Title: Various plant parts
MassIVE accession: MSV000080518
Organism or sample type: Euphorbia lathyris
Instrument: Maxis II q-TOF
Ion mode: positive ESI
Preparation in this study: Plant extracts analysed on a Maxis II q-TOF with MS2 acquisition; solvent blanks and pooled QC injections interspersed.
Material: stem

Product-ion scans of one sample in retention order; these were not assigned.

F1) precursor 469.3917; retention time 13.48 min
Ion m/z	113.1314	114.1366	155.1050	171.0625	182.1157	190.0845	208.0956	209.1018	210.1109	211.1131	226.1056	228.1217	229.1251	320.2192	322.2347	338.2258	340.2449	341.2453	451.3524	452.3737	453.3783	469.3964
INTENSITY	8	3	3	7	7	3	24	3	100	8	15	88	8	2	21	4	20	3	3	22	8	3

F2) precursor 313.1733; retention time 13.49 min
Ion m/z	109.0994	121.0642	121.0978	123.0790	168.0377	168.0976	170.1062	171.0786	173.0938	197.0958	197.1289	211.1095	215.1391	217.0825	217.1099	225.1267	253.1196	267.1880	271.1618	285.1796	295.1658	296.1769
INTENSITY	59	59	35	61	42	34	48	43	71	36	46	43	36	35	49	61	41	41	48	91	100	39

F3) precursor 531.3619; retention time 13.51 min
Ion m/z	88.0785	123.0812	175.1286	177.1284	178.0158	208.1320	213.1116	243.1327	252.9633	271.2084	277.1664	313.1768	313.2880	314.0238	417.2491	418.2626	452.3893	458.1652	473.3166	474.3202	474.3272	531.3683
INTENSITY	6	4	3	3	4	3	4	3	3	3	4	14	3	3	4	3	5	3	34	9	6	100

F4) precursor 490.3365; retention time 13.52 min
Ion m/z	361.1940	417.2516	418.2574	429.2620	453.3684	473.3167	474.3184	475.3185	475.3983
INTENSITY	2	16	4	1	2	100	28	6	3

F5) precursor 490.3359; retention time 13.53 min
Ion m/z	361.1890	417.2514	418.2535	429.2709	453.3678	454.3710	473.3162	474.3180	475.3219	475.3917
INTENSITY	2	15	4	1	2	1	100	36	6	2

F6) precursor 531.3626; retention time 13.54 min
Ion m/z	73.9575	80.9484	88.0761	135.0775	135.1144	147.1104	151.1499	161.1043	164.1082	165.0927	212.1112	246.2420	313.1812	346.1735	417.2524	427.3487	435.3668	473.1613	473.3190	474.3222	490.4270	531.3691
INTENSITY	3	3	5	3	3	3	2	3	2	3	2	3	7	3	12	2	4	3	45	5	2	100

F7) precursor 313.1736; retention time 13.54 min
Ion m/z	86.0596	95.0868	105.0710	109.0981	121.0639	145.1112	147.0741	151.1482	159.0795	167.0868	168.0367	171.0822	195.1117	225.1245	229.1247	253.1137	262.1283	267.1743	268.1690	271.1712	295.1728	313.1765
INTENSITY	6	6	9	9	10	7	7	8	5	7	7	6	5	9	5	6	6	8	6	5	10	100

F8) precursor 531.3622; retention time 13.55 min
Ion m/z	88.0752	101.1191	134.0674	151.0962	154.0847	221.1992	237.0764	255.9311	262.1348	267.1993	278.1863	295.1756	417.2599	435.3642	453.3708	454.3714	472.1284	473.3156	474.3260	474.3922	491.3849	531.3687
INTENSITY	7	4	3	2	2	3	3	3	2	2	3	2	8	3	3	3	3	27	6	3	3	100

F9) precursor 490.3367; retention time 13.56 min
Ion m/z	177.1262	361.1913	399.3235	417.2548	417.3371	418.2591	429.2710	453.3667	473.3156	474.3182	474.3832	475.3213	475.3980
INTENSITY	2	1	1	14	1	3	1	1	100	32	2	5	2

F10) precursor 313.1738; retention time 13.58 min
Ion m/z	87.0417	131.0816	145.1007	147.1274	159.1123	167.0835	171.0807	183.1097	191.0983	206.0863	207.1352	209.1330	225.1243	249.1628	251.0602	267.1723	271.2603	278.9496	285.1941	295.1592	295.1833	313.1764
INTENSITY	7	8	10	6	6	7	13	8	6	6	10	8	11	7	6	13	25	7	11	11	14	100

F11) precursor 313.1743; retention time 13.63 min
Ion m/z	85.0412	95.0851	109.0491	109.1013	123.0392	135.0777	137.0650	195.0076	197.0945	197.1308	202.0992	207.1195	212.1180	213.1199	217.0894	218.1236	235.1142	252.1483	277.1514	295.1610	296.1710	313.1750
INTENSITY	6	4	4	7	7	4	5	6	4	6	4	5	7	6	7	5	7	4	5	13	6	100

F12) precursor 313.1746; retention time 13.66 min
Ion m/z	121.0988	123.0848	146.1046	149.1283	155.0829	163.0818	171.0779	173.1296	207.1166	209.1311	225.1354	225.1578	226.1311	230.1460	253.1267	253.1486	267.1718	271.1623	277.1566	285.1911	295.1671	313.1778
INTENSITY	5	4	4	4	4	4	6	3	9	4	6	6	5	4	8	6	6	4	10	7	15	100

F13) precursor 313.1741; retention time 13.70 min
Ion m/z	76.0095	105.0676	109.1115	147.0782	151.0111	163.1094	173.0898	181.0997	190.1299	211.1495	212.1233	213.1611	222.0995	226.1260	227.1466	253.1261	254.1280	259.1507	267.1749	277.1648	285.2014	295.1736
INTENSITY	32	30	33	47	45	37	84	79	31	34	50	27	41	29	42	35	36	33	100	43	40	62

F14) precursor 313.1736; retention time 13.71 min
Ion m/z	71.0917	141.0751	145.0673	145.0998	149.0587	157.0991	171.0853	173.0972	192.0879	195.1006	197.1329	199.1463	207.1183	212.1060	217.1180	219.1176	239.1078	243.1713	267.1726	285.1823	295.1680	313.1778
INTENSITY	7	8	7	8	10	7	7	11	7	7	7	7	8	6	6	6	7	9	9	9	24	100

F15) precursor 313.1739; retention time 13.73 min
Ion m/z	105.0347	123.0785	148.0921	149.0632	155.0961	157.1055	171.1244	173.1326	175.0762	181.1062	182.7768	184.1213	192.0950	224.1129	225.1255	245.2238	267.1742	277.1504	295.1687	296.1887	297.2388	313.1746
INTENSITY	6	16	11	8	5	5	5	6	13	6	6	10	6	5	6	5	20	5	39	9	10	100

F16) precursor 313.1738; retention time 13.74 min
Ion m/z	83.9251	85.1018	97.1022	121.0625	127.0371	141.0740	149.0616	160.9990	161.0928	161.1352	184.1222	191.1008	205.0945	217.1244	225.1304	239.1804	257.1229	271.1626	285.1994	295.1721	296.1757	313.1763
INTENSITY	9	10	11	12	12	9	21	9	14	9	16	11	9	11	21	11	10	13	13	17	11	100

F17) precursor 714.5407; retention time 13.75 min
Ion m/z	233.2264	245.2266	262.2526	263.2544	272.2566	280.2617	504.4754	505.4854	516.4753	516.5319	517.4827	518.4900	534.4889	534.5718	535.4904	536.4933	547.3000	696.5408	696.6440	696.6569	697.5452	698.5493
INTENSITY	7	4	54	12	5	3	9	3	42	3	15	11	100	3	33	5	3	75	2	2	40	9

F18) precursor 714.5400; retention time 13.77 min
Ion m/z	233.2269	245.2234	250.2532	262.2515	263.2545	272.2563	280.2646	504.4802	505.4869	516.4779	517.4824	518.4878	534.4882	534.5713	535.4913	536.4982	547.3065	552.4903	696.5412	696.6579	697.5444	698.5400
INTENSITY	3	4	4	59	16	11	8	9	3	45	17	6	100	4	31	5	3	5	86	4	39	4

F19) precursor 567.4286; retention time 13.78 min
Ion m/z	202.1225	211.1104	220.1330	221.1225	225.1258	248.1269	249.1299	253.1209	266.1378	267.1405	267.1732	277.1590	285.1830	295.1677	296.1680	313.1788	314.1815	355.1912	378.2626	379.2678	490.3889	508.5448
INTENSITY	6	4	3	3	3	65	9	3	100	15	9	4	3	21	3	57	11	4	27	5	2	6

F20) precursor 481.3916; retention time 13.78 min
Ion m/z	71.0874	113.1309	166.1211	176.1032	194.1144	212.1253	222.1111	223.1133	224.1155	240.1221	241.1276	334.2349	335.2407	352.2449	353.2562	464.3728	465.3766	479.3405
INTENSITY	1	4	1	2	6	2	100	16	2	65	10	18	3	18	1	15	5	1

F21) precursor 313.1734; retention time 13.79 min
Ion m/z	93.0683	123.0812	135.0795	137.9534	147.1134	149.0972	163.1171	168.0346	189.1292	191.0851	193.0992	199.1066	209.1173	221.1911	225.1214	229.0852	239.0994	244.1259	246.1337	267.1730	268.1710	295.1665
INTENSITY	51	51	52	34	60	38	36	52	51	38	36	35	45	38	39	47	56	37	39	78	45	100

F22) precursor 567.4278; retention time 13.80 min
Ion m/z	202.1212	211.1111	220.1317	221.1247	221.1303	225.1265	248.1270	249.1301	266.1373	267.1400	267.1699	268.1749	277.1577	285.1814	295.1666	296.1696	313.1782	314.1808	355.1886	378.2630	379.2668	508.5461
INTENSITY	7	3	3	3	3	3	75	14	100	16	6	3	5	3	17	4	54	10	3	43	10	6

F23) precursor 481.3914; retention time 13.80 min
Ion m/z	71.0870	113.1318	134.0960	148.1093	148.1254	166.1237	167.1072	176.1061	194.1154	195.1221	212.1217	222.1109	223.1137	240.1212	241.1228	334.2349	335.2387	352.2431	353.2471	464.3720	465.3706	479.3568
INTENSITY	2	2	1	2	2	2	2	3	9	2	2	100	17	64	6	23	3	14	5	17	5	2

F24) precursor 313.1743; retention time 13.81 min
Ion m/z	112.0818	119.0847	123.0787	127.0382	135.1134	143.0828	147.1162	149.0588	159.0808	168.0355	169.0949	183.1038	185.0624	199.1072	203.1034	203.1261	207.1170	211.1084	224.1092	291.2474	297.1902	313.1738
INTENSITY	8	9	10	7	9	6	8	8	9	8	9	7	10	8	6	6	7	14	10	6	8	100

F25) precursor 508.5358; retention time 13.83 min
Ion m/z	168.0361	259.9370	311.2925	405.9783	447.3669	489.4165	490.4176
INTENSITY	48	25	19	21	39	100	55

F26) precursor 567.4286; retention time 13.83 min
Ion m/z	175.1110	202.1206	211.1082	220.1319	225.1251	248.1261	249.1306	249.1570	253.1194	266.1367	267.1411	267.1737	277.1576	285.1836	295.1664	296.1693	313.1777	314.1824	355.1878	378.2637	379.2656	508.5451
INTENSITY	5	5	5	6	6	68	10	6	5	100	16	15	8	6	30	7	93	18	5	30	8	10

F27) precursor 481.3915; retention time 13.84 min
Ion m/z	113.1301	114.1394	121.1026	134.0944	148.1108	166.1244	167.1083	176.1031	194.1173	195.1203	212.1265	222.1107	223.1147	240.1214	241.1238	334.2357	335.2386	352.2459	353.2492	464.3723	465.3737	466.3779
INTENSITY	4	1	1	1	3	1	2	3	9	2	5	100	13	65	5	20	4	20	5	22	7	1

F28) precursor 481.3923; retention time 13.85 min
Ion m/z	71.0862	113.1310	176.1065	194.1157	195.1197	212.1246	222.1109	223.1144	240.1211	241.1255	263.1463	334.2341	335.2500	352.2467	353.2505	464.3716	465.3766	479.3788	481.3968
INTENSITY	2	5	5	7	1	3	100	16	61	12	1	15	2	15	4	17	5	1	1

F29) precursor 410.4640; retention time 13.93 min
Ion m/z	81.0677	95.0847	109.1003	121.1001	123.1163	135.1156	137.1317	149.1303	163.1469	165.1623	177.1617	191.1792	192.1810	203.1765	204.1869	205.1930	217.1941	219.2065	229.1922	231.2100	259.2409	271.2360
INTENSITY	14	18	45	30	35	26	31	75	46	11	12	100	16	31	18	72	40	71	12	19	12	11

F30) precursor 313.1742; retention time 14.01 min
Ion m/z	123.0866	134.0998	135.1134	145.0983	147.1082	173.1270	177.1601	197.1323	199.1069	207.1166	210.0996	211.1171	215.1069	225.1240	248.2489	265.2502	267.1689	268.1753	279.2251	285.1829	295.1695	297.2767
INTENSITY	33	24	24	34	33	39	22	40	44	53	28	33	24	65	25	23	54	31	26	39	100	24

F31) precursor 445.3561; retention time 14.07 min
Ion m/z	95.0829	107.0864	111.0803	125.0954	147.1172	149.1292	155.1038	163.1437	173.1176	175.1458	177.1603	191.1793	203.1264	203.1766	217.1980	219.1699	229.1867	235.2069	262.2187	425.3757	426.3726	443.3842
INTENSITY	70	25	26	40	28	24	40	24	92	37	46	25	23	37	27	23	27	39	22	100	56	95

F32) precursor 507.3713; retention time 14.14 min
Ion m/z	83.0111	447.3568	448.3619	449.3636	489.4169	490.4215	507.3776
INTENSITY	3	100	35	5	5	2	38

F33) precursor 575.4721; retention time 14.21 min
Ion m/z	95.0843	109.0998	123.1158	135.1158	137.1324	149.1317	151.1460	161.1319	163.1468	175.1457	177.1623	189.1614	191.1774	203.1781	204.1816	205.1915	217.1931	219.2072	247.2381	299.2722	409.3803	410.3858
INTENSITY	12	14	16	15	14	22	12	12	40	9	12	24	37	83	14	16	19	11	15	10	100	27

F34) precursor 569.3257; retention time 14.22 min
Ion m/z	123.0800	149.0952	171.0781	199.1107	207.1143	209.1315	211.1110	225.1243	239.1044	239.1745	253.1206	267.1714	268.1748	277.1570	285.1843	295.1677	296.1704	313.1786	314.1812	315.1854	355.1891	508.5447
INTENSITY	4	4	3	3	5	3	5	9	4	3	6	18	4	10	5	39	8	100	25	3	6	3

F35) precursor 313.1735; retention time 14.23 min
Ion m/z	79.0549	95.0831	97.0638	123.0437	123.0746	123.1174	155.0845	171.1177	171.1380	181.0949	195.1166	209.1297	221.1327	224.1111	225.1250	239.1165	267.1691	277.1505	285.1807	295.1693	297.2562	313.1772
INTENSITY	6	6	6	8	6	6	7	5	5	6	6	6	5	9	7	6	6	6	8	13	7	100

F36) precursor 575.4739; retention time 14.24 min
Ion m/z	95.0833	109.0999	121.1005	123.1155	135.1146	137.1309	149.1303	151.1475	161.1293	163.1476	177.1633	189.1621	191.1775	203.1785	204.1818	205.1940	217.1943	219.2071	247.2376	409.3823	410.3835	575.4792
INTENSITY	10	16	14	11	13	19	27	9	11	37	14	25	31	86	10	20	24	8	15	100	36	44

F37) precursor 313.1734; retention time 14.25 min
Ion m/z	91.0597	120.8441	123.1121	145.1077	168.0408	183.0502	187.1132	192.1033	195.1123	207.1122	223.1054	225.1236	243.0985	255.2195	257.1847	265.2612	267.1740	271.0937	271.1671	279.2260	295.1674	313.1775
INTENSITY	6	8	7	11	7	12	9	9	7	14	12	13	6	7	9	11	13	7	7	8	26	100

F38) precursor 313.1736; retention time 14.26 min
Ion m/z	95.0831	119.0826	137.0999	149.0566	170.0854	173.0919	177.1227	191.1025	196.1299	197.1272	206.1064	207.1164	209.1321	213.1296	225.1254	253.1014	256.1216	257.1827	267.1741	277.1550	295.1676	313.1767
INTENSITY	4	4	4	6	4	7	8	5	5	7	5	8	17	8	6	5	5	4	5	10	21	100

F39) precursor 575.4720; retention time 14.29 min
Ion m/z	95.0845	109.1013	121.1016	123.1155	135.1160	137.1315	149.1309	163.1466	167.1052	177.1618	189.1616	191.1779	203.1784	204.1818	205.1930	217.1925	219.2065	247.2387	313.1745	409.3806	410.3836	575.4799
INTENSITY	12	17	8	12	15	14	26	33	7	12	25	34	67	12	15	21	12	9	8	100	30	50

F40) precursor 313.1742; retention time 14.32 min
Ion m/z	95.0877	107.0858	110.1041	121.0651	131.8305	157.0613	161.1323	163.1083	173.0944	207.1187	217.0863	217.1149	229.1198	239.1359	239.1794	253.1172	267.1740	277.1560	279.2636	295.1667	296.1740	313.1774
INTENSITY	8	7	5	6	5	6	5	7	9	8	5	6	10	12	9	15	21	5	6	26	7	100

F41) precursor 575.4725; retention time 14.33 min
Ion m/z	95.0847	109.1009	121.0995	123.1148	135.1161	137.1312	149.1309	151.1460	161.1320	163.1471	177.1627	189.1607	191.1775	203.1780	204.1794	205.1930	217.1939	219.2104	247.2415	409.3818	410.3837	575.4810
INTENSITY	9	14	10	13	13	9	24	8	11	33	10	22	33	82	11	13	30	8	12	100	29	48

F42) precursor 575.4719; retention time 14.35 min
Ion m/z	95.0853	109.1014	121.0997	123.1155	135.1154	137.1302	149.1309	151.1466	161.1321	163.1469	177.1608	189.1638	191.1773	203.1780	204.1830	205.1915	217.1944	219.2078	247.2406	261.2568	409.3813	410.3864
INTENSITY	16	12	11	11	17	19	26	9	9	34	12	25	37	83	11	12	30	12	11	10	100	36

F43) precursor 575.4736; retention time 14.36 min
Ion m/z	95.0857	109.1006	121.1008	123.1160	135.1167	137.1317	149.1314	163.1465	167.1062	177.1623	189.1615	191.1773	203.1777	204.1831	205.1939	217.1936	219.2092	247.2400	313.1798	409.3805	410.3851	575.4793
INTENSITY	12	20	10	11	11	11	23	34	9	12	22	32	75	11	18	25	11	12	9	100	38	53

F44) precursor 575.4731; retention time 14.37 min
Ion m/z	81.0716	95.0851	109.0998	121.1005	123.1151	135.1169	137.1311	149.1321	151.1466	161.1331	163.1475	189.1628	191.1777	203.1777	205.1935	217.1931	219.2089	247.2403	261.2550	409.3804	410.3836	575.4796
INTENSITY	7	15	13	12	12	12	13	23	11	12	29	28	30	80	17	30	15	16	7	100	32	46

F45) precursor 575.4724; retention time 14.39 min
Ion m/z	95.0849	109.1004	121.0998	123.1155	135.1166	137.1315	149.1302	151.1457	161.1316	163.1462	167.1045	189.1613	191.1780	203.1777	204.1818	205.1940	217.1928	219.2076	247.2417	409.3809	410.3824	575.4786
INTENSITY	20	24	8	11	10	19	29	8	12	41	7	25	37	81	13	15	23	15	13	100	28	47

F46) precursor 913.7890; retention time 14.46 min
Ion m/z	109.1008	123.1160	149.1308	161.1320	163.1469	177.1624	189.1624	203.1777	205.1941	207.1734	215.1778	217.1935	219.2096	231.2103	233.2252	297.2571	381.3488	421.3819	422.3851	439.3922	440.3957	457.4017
INTENSITY	6	9	12	9	12	7	8	6	7	15	5	11	11	11	10	6	15	55	17	100	31	9

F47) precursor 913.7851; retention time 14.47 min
Ion m/z	95.0859	123.1158	149.1311	161.1312	163.1466	177.1619	189.1629	203.1778	205.1934	207.1725	217.1937	219.1728	219.2084	231.2088	233.2240	297.2567	381.3493	421.3817	422.3846	439.3914	440.3947	457.4035
INTENSITY	5	7	11	8	8	7	8	5	7	13	9	6	9	10	9	6	15	53	16	100	33	8

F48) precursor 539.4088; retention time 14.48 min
Ion m/z	82.9460	83.0223	89.0576	207.1169	209.1271	267.1723	295.1668	313.1779	314.1880	479.3840	480.3867	480.4554	481.3868	497.3923	498.3914	520.4140	536.6085	537.6147
INTENSITY	1	4	1	1	2	1	3	10	2	100	29	2	3	5	1	2	1	7

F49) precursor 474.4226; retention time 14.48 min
Ion m/z	95.0850	109.1005	123.1153	135.1163	149.1311	161.1308	163.1471	175.1461	177.1631	189.1629	193.1941	201.1617	203.1778	205.1936	217.1937	219.1740	219.2091	231.2097	421.3804	422.3835	439.3911	440.3952
INTENSITY	9	11	11	9	14	8	14	9	8	12	11	9	9	8	10	8	17	10	66	24	100	38

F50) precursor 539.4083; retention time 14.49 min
Ion m/z	83.0231	161.0934	267.1728	295.1630	313.1773	314.1826	331.1846	479.3829	479.5040	480.3861	481.3902	497.3974	536.6048	537.5435	537.6096
INTENSITY	3	1	2	2	12	2	2	100	1	40	4	6	1	2	10

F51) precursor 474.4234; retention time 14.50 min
Ion m/z	95.0848	109.0998	123.1157	135.1151	137.1314	147.1140	149.1302	163.1466	177.1616	189.1622	193.1939	205.1918	215.1774	217.1947	219.1730	219.2078	231.2084	297.2552	421.3795	422.3831	439.3911	440.3950
INTENSITY	8	9	10	8	8	8	11	11	10	9	11	10	8	9	9	20	10	8	60	25	100	39

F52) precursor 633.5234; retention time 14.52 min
Ion m/z	95.0845	109.1009	121.1000	123.1184	149.1319	161.1353	163.1464	167.1078	189.1652	191.1767	203.1792	205.1934	217.1902	219.2173	225.1271	249.1618	265.1590	295.1675	311.1625	313.1754	409.3806	575.4774
INTENSITY	17	32	23	19	28	14	28	14	37	56	66	28	25	11	13	15	11	11	22	34	100	22

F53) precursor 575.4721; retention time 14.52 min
Ion m/z	95.0856	109.0998	121.1003	123.1163	135.1152	137.1315	149.1317	151.1465	163.1467	167.1049	177.1621	189.1626	191.1780	192.1806	203.1781	204.1803	205.1946	217.1932	219.2081	247.2404	409.3805	410.3834
INTENSITY	14	16	11	13	12	14	23	8	35	8	9	28	34	7	72	12	17	24	13	10	100	30

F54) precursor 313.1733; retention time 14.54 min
Ion m/z	105.0427	109.1000	118.8833	119.0853	123.0427	123.0797	131.0830	135.0799	145.1009	149.1026	157.1003	159.1166	163.1135	171.1150	185.0952	207.1179	212.1204	225.1255	229.0801	279.2367	295.1656	313.1776
INTENSITY	6	7	7	8	8	7	6	14	6	9	6	11	13	7	6	13	7	9	6	8	18	100

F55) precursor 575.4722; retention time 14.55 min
Ion m/z	95.0855	109.1006	123.1160	135.1165	137.1307	149.1319	151.1458	161.1321	163.1474	167.1045	177.1609	189.1627	191.1781	203.1783	204.1812	205.1947	217.1933	219.2085	247.2405	299.2730	409.3812	410.3825
INTENSITY	16	20	15	10	18	26	8	9	49	8	14	32	35	85	15	18	24	11	15	9	100	39

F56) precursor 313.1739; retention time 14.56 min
Ion m/z	123.0412	124.1199	147.1178	149.0592	149.0943	158.0683	160.1206	162.1370	163.1132	171.0813	171.1162	191.1423	203.1391	207.1175	207.1465	211.1062	235.1111	235.1461	237.1287	267.1835	295.1711	313.1754
INTENSITY	16	7	7	10	22	6	10	10	17	9	8	12	10	10	7	7	11	10	9	13	13	100

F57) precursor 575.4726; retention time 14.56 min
Ion m/z	95.0850	109.1017	121.0997	123.1154	135.1151	137.1306	149.1310	163.1471	167.1071	177.1617	189.1623	191.1779	203.1783	204.1806	205.1936	217.1934	219.2081	247.2397	261.2552	409.3804	410.3834	575.4803
INTENSITY	17	15	10	13	11	14	30	33	7	10	27	33	78	14	18	21	9	12	9	100	30	38

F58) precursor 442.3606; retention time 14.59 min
Ion m/z	81.0708	95.0854	109.1004	123.1171	135.1158	137.1313	149.1308	163.1463	165.0900	166.0927	167.0948	177.1647	179.1048	191.1790	205.1201	205.1926	206.1255	233.1515	247.2350	301.2155	425.3389	426.3423
INTENSITY	3	2	3	1	2	5	4	2	100	10	1	2	3	5	15	4	2	2	1	2	11	3

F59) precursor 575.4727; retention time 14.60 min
Ion m/z	95.0855	109.1005	121.0993	123.1170	135.1152	137.1312	149.1318	151.1480	161.1306	163.1463	167.1060	177.1620	189.1626	191.1776	203.1779	204.1811	205.1936	217.1932	219.2093	409.3807	410.3834	575.4800
INTENSITY	13	24	13	12	14	17	26	10	10	39	10	9	26	46	88	12	18	26	11	100	34	47

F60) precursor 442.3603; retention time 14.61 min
Ion m/z	81.0702	95.0858	109.1004	123.1146	135.1169	137.1318	149.1311	163.1461	165.0898	166.0932	179.1049	191.1774	205.1208	205.1945	206.1229	233.1518	247.2389	273.2549	287.1963	301.2149	425.3386	426.3429
INTENSITY	3	2	3	2	1	5	3	2	100	11	4	3	16	4	2	4	2	1	1	3	11	3

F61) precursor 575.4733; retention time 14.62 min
Ion m/z	95.0857	109.1009	121.0994	123.1159	135.1156	137.1319	149.1312	161.1314	163.1468	177.1621	189.1623	191.1783	203.1778	204.1812	205.1926	217.1935	219.2092	247.2398	299.2697	409.3812	410.3822	575.4799
INTENSITY	13	16	11	15	13	17	27	7	35	8	24	35	80	13	17	24	12	14	8	100	34	43

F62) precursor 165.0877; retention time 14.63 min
Ion m/z	83.0022	83.0492	83.0710	108.0879	109.0998	113.0057	117.0738	119.0858	121.0759	122.0714	124.0857	125.0694	125.0841	128.0643	131.0465	137.0953	138.0933	148.0888	149.0313	160.9230	165.0908
INTENSITY	1	1	1	1	2	1	1	3	1	2	5	2	1	1	1	19	1	1	1	1	100

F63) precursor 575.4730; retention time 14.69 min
Ion m/z	95.0844	109.1012	121.1006	123.1155	135.1159	137.1316	149.1306	161.1296	163.1466	167.1044	177.1624	189.1617	191.1782	203.1774	204.1815	205.1935	217.1932	219.2081	247.2394	409.3797	410.3820	575.4792
INTENSITY	11	14	11	10	13	15	23	8	34	8	8	21	30	79	11	14	25	12	12	100	26	47
